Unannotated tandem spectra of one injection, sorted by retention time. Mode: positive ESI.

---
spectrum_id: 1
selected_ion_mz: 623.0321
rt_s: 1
mz: [125.991,269.935,287.947,289.943,290.930,311.947,329.954,331.954,333.945,349.962,351.959,352.947,353.955,373.966,393.969,395.971,413.975,415.970,455.989,457.983,475.992,477.990,478.985,540.007,541.009,558.016,559.012,623.032]
abundance: [4,5,6,10,7,4,6,18,5,5,12,4,7,5,28,5,19,14,25,10,28,44,6,100,14,39,4,77]

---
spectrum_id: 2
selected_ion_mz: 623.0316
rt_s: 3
mz: [125.989,245.937,269.935,287.944,289.944,290.930,291.936,329.956,331.954,351.960,352.939,353.958,373.965,391.974,393.970,395.970,413.976,415.970,455.987,457.990,475.991,477.991,478.981,540.007,541.011,558.016,559.017,623.031]
abundance: [3,4,4,4,7,3,5,4,13,12,3,6,5,3,23,4,15,15,20,4,26,41,4,100,11,33,4,86]

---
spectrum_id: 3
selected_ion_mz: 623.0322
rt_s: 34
mz: [204.975,269.940,287.949,289.944,291.937,311.948,329.968,331.950,333.946,349.967,351.962,373.967,393.971,395.957,413.976,415.973,416.942,455.986,457.980,475.993,477.915,477.988,478.985,540.006,541.010,558.021,559.009,623.033]
abundance: [4,5,6,10,5,4,4,11,5,4,14,5,21,5,19,13,5,18,4,28,5,41,5,95,15,36,4,100]

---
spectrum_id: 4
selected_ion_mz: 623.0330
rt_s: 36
mz: [125.990,248.982,269.942,287.952,289.936,290.928,291.941,329.956,331.959,349.964,351.959,352.949,353.950,373.961,391.974,393.970,395.963,413.981,415.972,455.987,457.981,475.993,477.987,478.983,540.006,541.013,558.015,623.033]
abundance: [4,5,4,5,6,4,4,4,10,5,9,3,5,6,4,19,4,14,15,22,8,20,29,5,100,10,31,84]

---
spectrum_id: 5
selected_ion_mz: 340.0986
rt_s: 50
mz: [99.046,102.036,106.964,106.998,108.993,113.007,113.068,116.071,131.015,133.010,134.001,141.067,148.042,150.056,159.065,162.990,176.030,180.015,191.047,193.063,202.045,205.009,221.019,223.015,234.059,236.059,277.072,338.064]
abundance: [9,65,7,100,13,33,14,17,50,10,10,7,68,20,7,7,10,40,17,9,6,8,9,22,16,12,7,7]

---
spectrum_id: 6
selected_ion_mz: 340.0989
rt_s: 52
mz: [97.025,102.034,106.997,107.995,108.995,113.004,113.070,115.088,119.009,123.011,130.035,131.017,134.002,141.068,146.993,147.060,148.040,150.020,159.066,176.039,177.018,179.030,180.011,181.013,191.048,223.010,225.013,234.057]
abundance: [12,42,100,8,18,7,19,7,6,7,7,52,9,9,7,19,57,9,9,16,9,10,20,7,29,13,7,8]

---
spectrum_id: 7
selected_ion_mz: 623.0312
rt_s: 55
mz: [125.992,247.936,269.939,287.947,289.940,290.932,291.940,329.957,331.954,333.950,349.968,351.960,353.955,373.964,393.969,395.969,413.979,415.970,455.987,457.976,475.996,477.991,478.982,540.006,541.009,558.016,559.020,623.032]
abundance: [5,4,5,6,6,4,4,5,12,5,4,9,7,4,21,4,16,16,20,5,24,38,4,100,12,29,4,87]

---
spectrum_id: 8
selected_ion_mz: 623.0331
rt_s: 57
mz: [125.992,245.935,269.939,287.945,289.942,290.928,291.938,311.949,329.958,331.952,351.960,352.938,353.955,373.966,393.969,395.965,413.978,415.971,455.986,457.982,475.993,477.989,478.980,540.005,541.009,558.017,559.020,623.032]
abundance: [4,5,4,6,7,4,4,4,4,12,10,4,5,4,24,5,12,12,19,8,23,40,5,100,12,33,4,91]

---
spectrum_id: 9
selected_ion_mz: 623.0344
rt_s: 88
mz: [125.988,269.937,287.949,289.941,290.926,291.935,311.948,329.956,331.953,333.950,351.960,352.946,353.953,373.965,393.971,395.972,411.983,413.975,415.973,455.985,457.984,475.995,477.991,478.984,540.005,541.012,558.018,623.032]
abundance: [4,4,5,7,4,5,4,5,14,4,13,4,5,4,20,5,4,15,14,21,8,27,42,6,100,13,33,87]

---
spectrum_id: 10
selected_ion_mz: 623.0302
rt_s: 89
mz: [269.935,274.929,287.947,289.946,290.926,291.938,309.953,329.959,331.952,333.949,349.964,351.959,352.943,353.957,373.961,393.969,413.975,415.970,455.988,457.982,475.991,477.987,478.992,540.006,541.006,558.017,559.017,623.032]
abundance: [4,4,5,5,4,5,3,4,11,4,4,9,4,5,6,24,17,13,19,7,23,36,6,100,13,38,4,84]

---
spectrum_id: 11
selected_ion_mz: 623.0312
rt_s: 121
mz: [204.975,269.940,287.950,289.937,291.940,311.946,329.960,331.954,333.946,349.969,351.958,352.946,353.952,371.969,391.974,393.969,395.966,413.976,415.973,455.983,457.981,475.991,477.989,478.982,540.004,541.007,558.018,623.031]
abundance: [4,4,4,5,5,4,5,10,4,4,9,4,5,4,4,24,6,14,13,21,6,22,37,5,100,11,34,80]

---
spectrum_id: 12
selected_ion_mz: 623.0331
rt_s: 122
mz: [125.990,269.940,287.948,289.942,290.926,291.938,311.946,331.953,333.950,351.960,353.958,354.940,373.967,393.968,395.964,411.980,413.979,415.972,455.984,457.982,475.993,477.989,478.981,540.005,541.011,558.015,559.023,623.032]
abundance: [4,6,4,6,4,5,5,14,4,13,5,3,6,23,4,4,18,16,19,6,26,39,4,100,15,35,5,88]

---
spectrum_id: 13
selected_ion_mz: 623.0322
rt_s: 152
mz: [125.991,269.936,289.941,290.928,291.937,292.922,329.950,331.953,349.964,351.958,353.954,373.965,393.970,395.961,411.985,413.974,415.974,416.960,455.986,457.983,475.996,477.991,478.988,540.007,541.012,558.015,559.022,623.033]
abundance: [5,5,8,6,5,6,4,12,4,9,6,4,27,5,4,15,12,4,20,7,22,42,6,100,13,38,4,95]

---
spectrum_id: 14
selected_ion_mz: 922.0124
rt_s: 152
mz: [226.031,301.009,301.071,301.143,302.073,303.066,344.110,421.231,577.106,645.048,677.964,789.957,791.020,922.017]
abundance: [1,3,23,2,5,2,1,1,1,1,2,1,1,100]

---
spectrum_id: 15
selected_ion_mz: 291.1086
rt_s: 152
mz: [95.023,110.050,123.069,124.073,137.011,137.044,174.135,181.051,181.085,187.064,228.028,229.100,230.053,230.084,245.107,247.084,247.124,248.095,257.102,258.106,261.054,261.101,275.030,275.075,275.116,276.086,277.083,291.111]
abundance: [16,6,27,7,7,31,5,15,7,6,5,6,9,21,28,11,10,7,15,7,17,50,8,100,27,28,11,92]

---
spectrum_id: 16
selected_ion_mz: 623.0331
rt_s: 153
mz: [125.993,204.973,269.940,287.946,289.942,290.928,291.938,331.953,333.949,351.960,353.954,373.965,393.970,395.965,413.979,415.974,455.983,457.982,475.993,477.000,477.989,478.991,494.001,540.006,541.007,558.015,559.021,623.032]
abundance: [4,4,3,4,9,6,5,13,5,10,4,4,23,4,14,13,17,7,23,3,40,4,4,100,12,28,5,85]

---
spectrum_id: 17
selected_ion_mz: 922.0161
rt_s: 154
mz: [211.036,265.117,279.092,301.073,302.075,303.073,323.060,329.061,421.227,677.919,677.966,790.951,922.014]
abundance: [2,2,2,27,5,2,2,2,2,1,2,1,100]

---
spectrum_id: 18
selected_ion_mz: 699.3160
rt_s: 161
mz: [146.985,184.879,199.076,242.060,255.096,262.102,273.047,279.096,301.030,301.063,302.069,302.115,303.069,306.996,321.136,323.049,344.104,365.130,397.946,419.120,420.090,421.149,421.229,422.127,422.237,423.133,423.238]
abundance: [10,3,3,3,3,3,4,4,3,6,3,3,3,3,17,5,3,3,3,3,3,6,100,3,18,3,6]

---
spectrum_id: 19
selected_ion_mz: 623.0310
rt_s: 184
mz: [125.990,287.945,289.943,290.926,291.936,329.957,331.951,333.947,349.964,351.960,353.957,371.971,373.960,391.972,393.970,395.966,413.976,415.969,455.987,457.984,475.993,477.987,478.982,540.006,541.010,558.017,559.014,623.032]
abundance: [5,5,7,6,5,4,14,5,4,9,5,4,4,5,24,5,14,14,21,6,25,40,4,100,15,34,4,92]

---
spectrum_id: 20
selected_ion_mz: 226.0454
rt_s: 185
mz: [98.999,105.033,125.023,138.014,141.030,141.064,153.014,167.011,174.082,178.052,179.036,181.085,185.018,185.080,189.056,195.016,202.992,203.028,204.038,208.019,221.041,226.048]
abundance: [20,39,4,4,6,4,4,7,4,5,6,4,12,4,4,6,7,100,6,6,19,13]

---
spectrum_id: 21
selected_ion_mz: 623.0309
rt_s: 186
mz: [125.990,269.938,289.944,290.926,291.941,292.918,309.956,331.954,333.950,351.958,353.953,371.969,373.964,391.976,393.970,395.964,413.975,415.971,455.983,457.985,475.994,477.989,478.986,540.006,541.007,558.016,559.023,623.032]
abundance: [4,4,9,5,5,4,4,12,4,8,5,4,4,4,22,5,13,15,20,8,24,41,5,100,14,34,4,89]

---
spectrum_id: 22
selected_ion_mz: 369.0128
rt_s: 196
mz: [100.974,138.990,167.995,178.091,184.077,215.030,226.879,244.058,250.933,268.949,289.099,290.973,291.947,316.086,339.215,340.208,357.231]
abundance: [98,63,56,60,52,59,61,58,75,92,53,59,62,55,100,88,68]

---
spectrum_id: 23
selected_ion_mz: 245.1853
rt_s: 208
mz: [95.055,142.051,152.102,153.083,156.074,157.077,158.012,158.079,159.084,167.021,171.091,172.091,174.076,183.093,184.044,185.076,186.075,198.061,199.081,199.123,204.930,215.026,216.077,217.091,227.070,227.118,228.119,240.118]
abundance: [6,8,6,6,6,46,5,11,7,6,11,9,5,5,5,11,10,6,42,35,5,8,7,6,10,100,26,5]

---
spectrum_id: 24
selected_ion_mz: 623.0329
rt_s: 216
mz: [204.974,269.935,287.948,289.941,290.928,311.948,329.962,331.952,333.951,351.958,352.939,353.957,373.957,393.970,395.966,411.980,413.977,415.969,455.988,457.985,475.992,477.988,478.985,540.008,541.008,558.018,559.018,623.033]
abundance: [4,4,6,9,6,4,4,14,4,13,4,6,5,24,5,4,19,16,22,8,21,40,5,100,13,32,6,96]

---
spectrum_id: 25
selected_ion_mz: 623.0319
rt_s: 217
mz: [125.993,245.937,247.933,269.936,274.938,287.948,289.945,291.936,329.958,331.954,351.958,353.954,373.966,391.975,393.967,395.970,413.976,415.970,455.991,457.979,475.993,477.988,478.983,540.005,541.009,558.016,559.025,623.033]
abundance: [4,4,3,5,3,3,8,4,4,12,10,6,4,3,21,5,16,14,21,6,24,43,5,100,13,32,3,91]

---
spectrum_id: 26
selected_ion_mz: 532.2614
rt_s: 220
mz: [126.021,157.105,183.116,185.133,197.131,199.149,208.062,209.129,211.135,223.148,225.127,227.145,275.181,291.172,293.192,317.188,317.220,318.202,333.222,335.199,335.233,336.208,351.231,353.211,460.247,461.250,476.240,478.231]
abundance: [53,17,21,14,18,22,45,68,13,17,16,43,17,13,17,32,27,14,24,100,58,19,36,24,38,13,14,27]

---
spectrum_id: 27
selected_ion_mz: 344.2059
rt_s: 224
mz: [95.084,96.084,105.069,109.097,131.085,133.099,137.097,144.103,147.081,151.073,152.079,155.064,155.115,159.115,165.092,171.063,175.095,183.096,202.083,203.103,227.181,231.034,239.125,240.131,273.156,285.136,327.068,344.205]
abundance: [53,9,8,9,6,6,35,10,19,51,7,6,8,7,45,6,6,6,6,8,6,40,100,10,7,23,6,54]

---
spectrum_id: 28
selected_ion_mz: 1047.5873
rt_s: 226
mz: [319.247,335.234,336.241,337.252,338.255,460.250,461.252,462.267,463.268,464.271,478.260,479.265,480.274,481.278,482.272,494.257,496.270,497.273,498.287,499.289,512.269,514.284,515.282,516.295,517.300,532.292,533.296,1047.588]
abundance: [3,12,3,12,4,41,13,100,24,7,45,15,44,13,3,3,32,9,21,5,3,29,7,24,6,12,4,4]

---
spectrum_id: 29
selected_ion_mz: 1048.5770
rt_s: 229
mz: [337.248,460.249,462.265,463.269,464.269,478.262,479.264,480.276,481.281,482.279,496.271,497.278,498.288,499.291,500.294,514.281,515.282,516.297,517.301,518.299,532.289,533.287,538.282,970.632,971.620,1031.597,1032.597,1033.561]
abundance: [6,9,86,27,7,18,6,80,23,8,16,4,100,27,7,28,10,66,19,4,18,5,8,8,4,12,7,4]

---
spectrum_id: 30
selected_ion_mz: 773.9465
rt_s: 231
mz: [319.242,337.251,338.255,462.266,463.270,464.267,480.277,481.280,482.279,498.287,499.290,500.290,516.297,517.300]
abundance: [2,15,4,100,30,9,43,13,4,28,9,3,11,4]

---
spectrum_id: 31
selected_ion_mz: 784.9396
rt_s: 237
mz: [227.155,319.239,337.251,338.255,395.255,396.261,413.263,414.267,462.266,463.267,464.260,465.268,480.275,481.280,482.272,484.247,498.288,499.290,500.285,502.253,503.267,516.297,520.271,521.271,522.281,538.279,539.284,540.279]
abundance: [2,3,18,7,4,2,8,4,96,28,9,2,38,14,3,5,25,6,3,7,2,7,23,6,2,100,28,11]

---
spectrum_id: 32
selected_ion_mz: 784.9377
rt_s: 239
mz: [227.147,319.239,337.249,338.236,338.259,395.254,413.266,462.266,463.269,464.266,480.275,481.283,482.278,484.247,498.286,499.291,500.286,502.264,503.255,516.297,520.267,521.272,522.267,538.158,538.279,539.283,540.284,541.292]
abundance: [3,2,16,2,3,3,8,100,30,9,35,12,2,4,20,6,2,8,3,9,23,5,3,3,90,27,9,3]

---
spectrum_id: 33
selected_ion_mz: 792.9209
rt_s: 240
mz: [227.147,319.237,337.246,338.247,462.155,462.266,463.190,463.266,464.270,465.254,480.275,481.275,482.282,498.205,498.283,499.268,500.216,500.297,501.215,516.305,518.221,536.233,538.268,554.245]
abundance: [3,6,17,6,4,100,3,28,7,2,30,9,3,2,15,2,11,2,4,3,5,2,5,8]

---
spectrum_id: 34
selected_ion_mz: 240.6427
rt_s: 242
mz: [105.068,107.084,108.011,119.090,126.021,131.082,143.085,145.101,147.115,157.100,159.114,161.131,170.107,171.120,173.133,183.115,185.132,195.118,197.131,199.148,209.128,211.147,213.163,223.147,225.160,227.149,227.176,237.164]
abundance: [7,4,21,8,100,9,10,15,10,11,13,5,5,8,5,6,10,5,9,13,7,17,13,5,6,6,7,11]

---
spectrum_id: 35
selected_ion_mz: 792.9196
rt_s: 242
mz: [126.021,227.141,319.239,337.250,338.261,462.152,462.266,463.267,464.263,465.278,480.275,481.274,482.272,498.284,499.289,500.215,501.214,502.217,516.301,518.231,538.276,554.241,555.240]
abundance: [2,2,3,26,6,3,100,32,9,3,24,10,3,15,7,14,3,2,5,6,6,6,3]

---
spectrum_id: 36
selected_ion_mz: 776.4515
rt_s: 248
mz: [319.241,337.252,338.256,462.266,463.269,464.267,480.276,481.280,482.279,498.287,499.290,500.288,516.297,517.302]
abundance: [3,16,4,100,31,10,41,13,4,27,8,3,10,3]

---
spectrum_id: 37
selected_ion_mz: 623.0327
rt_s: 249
mz: [269.937,287.949,289.944,290.927,291.940,309.954,331.952,333.951,349.965,351.961,353.954,373.966,393.969,395.967,413.976,415.972,455.989,457.983,475.995,477.988,478.989,540.006,541.010,558.016,559.019,623.031]
abundance: [5,5,7,4,4,3,11,4,4,9,4,4,22,4,14,15,20,7,24,37,4,100,14,35,4,96]

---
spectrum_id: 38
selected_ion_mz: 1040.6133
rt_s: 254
mz: [337.250,462.151,462.266,463.269,464.266,480.278,481.281,482.278,498.289,499.293,500.286,501.298,516.300,517.301,518.301,520.273,533.323,538.283,539.285,540.280,1013.587,1014.587,1031.597,1032.603,1033.466,1033.604,1034.590,1035.580]
abundance: [4,3,64,21,8,64,18,9,79,20,9,3,49,16,6,6,4,100,25,10,3,3,49,33,4,13,5,3]

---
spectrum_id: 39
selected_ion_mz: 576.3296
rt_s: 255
mz: [126.025,184.073,185.128,187.109,199.147,208.065,209.136,211.149,213.160,225.159,227.142,227.180,241.196,243.172,255.187,296.244,319.242,320.255,321.258,337.249,338.252,354.171,462.136,462.266,463.268,464.269,480.269,554.248]
abundance: [18,18,5,5,7,24,6,6,11,8,20,8,6,5,6,5,18,6,5,58,10,7,4,100,37,19,14,5]

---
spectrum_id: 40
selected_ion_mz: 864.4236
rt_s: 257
mz: [126.021,208.065,217.057,261.099,304.108,305.110,319.239,332.102,333.103,337.252,338.256,349.129,350.130,462.266,463.271,464.265,480.279,481.283,498.283]
abundance: [3,2,5,6,100,22,3,32,6,18,4,60,13,57,15,6,10,3,2]

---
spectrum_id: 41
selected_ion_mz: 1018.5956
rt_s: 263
mz: [337.251,339.267,462.266,463.271,464.281,465.284,466.283,480.276,481.279,482.291,483.293,498.288,499.292,500.298,504.279,516.301,520.270,522.285,523.289,965.505]
abundance: [7,2,49,15,100,32,9,20,7,16,6,9,4,4,2,3,3,8,2,3]

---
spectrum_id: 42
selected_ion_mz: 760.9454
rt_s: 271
mz: [148.004,208.066,337.249,339.266,462.268,463.262,464.281,465.285,466.279,480.274,482.295,483.290,486.264,487.263,488.268,498.288,500.300,504.273,505.280,522.286,523.287,524.283]
abundance: [2,2,2,4,10,4,100,30,8,3,12,4,17,6,2,3,3,17,6,39,10,4]

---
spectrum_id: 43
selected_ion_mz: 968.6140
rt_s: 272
mz: [201.163,337.252,339.266,412.283,413.287,430.294,431.297,448.305,449.308,464.281,465.285,466.303,467.314,482.291,483.294,500.301]
abundance: [2,7,3,34,12,22,8,9,3,100,29,12,4,11,4,2]

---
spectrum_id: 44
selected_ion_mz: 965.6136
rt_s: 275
mz: [319.241,337.251,338.255,412.282,413.287,414.290,430.294,431.297,432.300,448.304,449.308,464.281,465.284,466.314,467.315,482.293]
abundance: [4,22,6,100,29,4,68,19,3,24,7,26,7,22,7,3]

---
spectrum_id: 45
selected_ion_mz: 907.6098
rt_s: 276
mz: [227.147,319.235,337.250,338.250,354.278,355.213,355.281,356.279,372.290,373.291,374.292,390.300,391.298,408.247,408.309,409.314,464.280,465.281,466.278,482.297,483.284,500.307,729.447,905.467]
abundance: [3,5,21,7,100,2,27,2,58,15,3,16,4,3,32,6,46,13,5,4,3,2,5,5]

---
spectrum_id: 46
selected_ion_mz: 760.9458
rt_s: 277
mz: [148.002,339.268,462.264,463.270,464.282,465.286,466.284,480.279,482.290,483.296,486.262,487.268,500.298,504.273,505.279,506.274,522.284,523.289,524.287]
abundance: [3,3,10,4,100,28,11,4,13,4,19,5,4,19,5,2,48,14,6]

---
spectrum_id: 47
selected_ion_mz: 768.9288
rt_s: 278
mz: [201.164,208.062,215.178,339.267,462.269,464.282,465.284,466.284,467.292,482.291,483.299,486.267,502.233,504.278,522.283,523.294,538.276]
abundance: [3,4,2,5,4,100,30,8,2,7,3,6,6,6,17,4,3]

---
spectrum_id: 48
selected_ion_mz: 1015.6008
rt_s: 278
mz: [337.254,339.262,462.267,463.268,464.280,465.283,466.279,480.275,481.278,482.290,483.293,486.263,487.270,498.287,499.287,500.297,504.278,505.281,516.299,522.285,523.286,524.285,538.270,965.507]
abundance: [8,3,47,13,100,29,9,19,6,16,5,6,3,11,4,5,7,4,6,18,8,5,3,3]

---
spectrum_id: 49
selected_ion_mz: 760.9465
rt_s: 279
mz: [148.003,201.163,339.267,462.266,463.266,464.281,465.196,465.284,466.281,467.285,480.274,482.292,483.297,486.265,487.270,488.264,498.289,500.304,504.273,505.281,522.284,523.289,524.287]
abundance: [2,3,3,11,3,100,2,31,11,3,3,15,4,20,5,2,2,4,21,6,45,14,4]

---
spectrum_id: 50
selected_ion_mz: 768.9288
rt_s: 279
mz: [201.162,208.063,339.268,462.263,463.275,464.283,465.287,466.283,480.268,482.291,483.296,486.262,487.270,502.232,504.275,505.280,522.287,523.295,538.278]
abundance: [3,2,5,5,2,100,31,7,2,10,3,6,2,7,6,3,20,5,4]

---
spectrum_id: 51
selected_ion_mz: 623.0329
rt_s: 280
mz: [125.992,269.938,274.935,287.948,289.944,290.925,291.940,311.948,329.956,331.954,333.950,351.960,353.957,373.962,393.971,395.967,413.978,415.973,455.987,457.981,475.994,477.990,478.981,540.006,541.010,558.017,559.020,623.031]
abundance: [3,4,4,5,7,4,4,4,3,12,4,10,5,4,20,4,16,14,22,6,22,38,5,100,12,32,4,87]

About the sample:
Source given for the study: animalia
Acquired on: maXis
Preparation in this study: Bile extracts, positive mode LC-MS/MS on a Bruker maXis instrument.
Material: bile
Method: positive mode LC-MS/MS, maXis
Data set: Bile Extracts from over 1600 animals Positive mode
